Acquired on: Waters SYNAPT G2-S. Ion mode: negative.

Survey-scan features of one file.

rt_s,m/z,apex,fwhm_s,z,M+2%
82,162.955,2.0e2,15,-,-
82,543.820,2.0e2,9,-,-
82,818.701,1.5e2,8,-,-
83,195.909,4.5e2,11,-,-
83,407.848,4.2e2,30,-,-
83,578.866,2.7e2,23,-,-
83,656.786,2.5e2,20,-,-
83,264.854,2.2e2,11,-,-
83,210.904,2.0e2,17,-,-
83,358.935,1.9e2,14,-,-
83,145.931,1.7e2,13,-,-
84,372.900,2.7e2,18,-,-
84,448.844,2.6e2,14,-,-
84,250.964,2.4e2,15,-,-
84,686.778,2.3e2,11,-,-
84,524.813,2.2e2,10,-,-
84,158.978,2.1e2,12,-,-
84,519.870,2.1e2,10,-,-
85,444.862,4.4e2,9,-,-
85,151.923,3.9e2,13,-,-
85,434.908,3.2e2,7,-,-
85,239.871,2.4e2,16,-,-
85,396.870,1.6e2,12,-,-
86,422.816,3.4e2,19,-,-
86,550.842,3.0e2,27,-,-
86,385.873,3.0e2,10,-,-
86,476.808,2.8e2,13,-,-
86,376.906,2.3e2,13,-,-
86,644.752,2.2e2,20,-,-
86,467.854,2.0e2,7,-,-
86,359.873,1.8e2,6,-,-
87,566.812,7.3e2,43,-,-
87,786.736,3.6e2,11,-,-
87,462.877,2.4e2,13,-,-
87,521.912,2.2e2,26,-,-
88,232.924,4.3e2,21,-,-
88,650.763,3.2e2,26,-,-
88,558.791,3.1e2,31,-,-
88,436.875,2.2e2,13,-,-
88,790.813,1.9e2,9,-,-
88,385.189,1.5e2,10,-,-
90,634.798,6.7e2,18,-,-
90,650.862,4.2e2,16,-,-
90,152.915,2.7e2,7,-,-
90,246.920,2.6e2,9,-,-
90,688.785,2.1e2,7,-,-
91,290.889,6.4e2,16,-,-
91,527.180,3.7e2,32,-,-
91,331.880,2.7e2,12,-,-
91,352.861,2.4e2,4,-,-
91,597.776,2.4e2,16,-,-
91,482.820,2.4e2,19,-,-
91,480.869,2.4e2,13,-,-
91,524.814,2.0e2,7,-,-
91,589.899,2.0e2,9,-,-
91,489.803,2.0e2,16,-,-
91,598.751,2.0e2,20,-,-
91,648.754,1.9e2,15,-,-
92,702.782,3.2e2,35,-,-
92,502.896,2.9e2,7,-,-
92,232.914,2.4e2,17,-,-
92,323.858,2.3e2,8,-,-
92,792.856,2.3e2,11,-,-
92,570.890,1.8e2,9,-,-
93,435.854,4.8e2,29,-,-
93,390.898,2.7e2,14,-,-
93,560.793,2.4e2,6,-,-
93,754.800,2.2e2,7,-,-
94,460.871,4.2e2,19,-,-
94,453.925,3.2e2,50,-,-
94,292.890,3.1e2,18,-,-
94,738.734,2.3e2,11,-,-
94,709.733,2.0e2,10,-,-
95,396.891,2.7e2,9,-,-
95,710.733,2.5e2,18,-,-
95,328.885,1.7e2,11,-,-
96,290.885,4.6e2,10,-,-
96,397.859,4.3e2,17,-,-
96,166.866,2.5e2,24,-,-
96,562.893,2.4e2,23,-,-
96,165.902,2.3e2,16,-,-
96,342.869,2.1e2,17,-,-
97,241.911,2.6e2,19,-,-
97,158.893,2.2e2,26,-,-
97,420.809,1.9e2,9,-,-
97,482.852,1.7e2,7,-,-
98,262.928,2.9e2,12,-,-
98,516.831,2.6e2,9,-,-
98,594.852,2.2e2,16,-,-
98,520.846,1.6e2,12,-,-
99,376.883,3.5e2,18,-,-
99,322.914,3.4e2,15,-,-
99,628.780,3.2e2,7,-,-
99,240.930,2.8e2,5,-,-
99,291.884,2.8e2,23,-,-
99,227.884,2.6e2,17,-,-
99,308.900,2.5e2,9,-,-
99,550.805,2.4e2,17,-,-
99,770.766,2.3e2,8,-,-
99,281.248,2.3e2,18,-,-
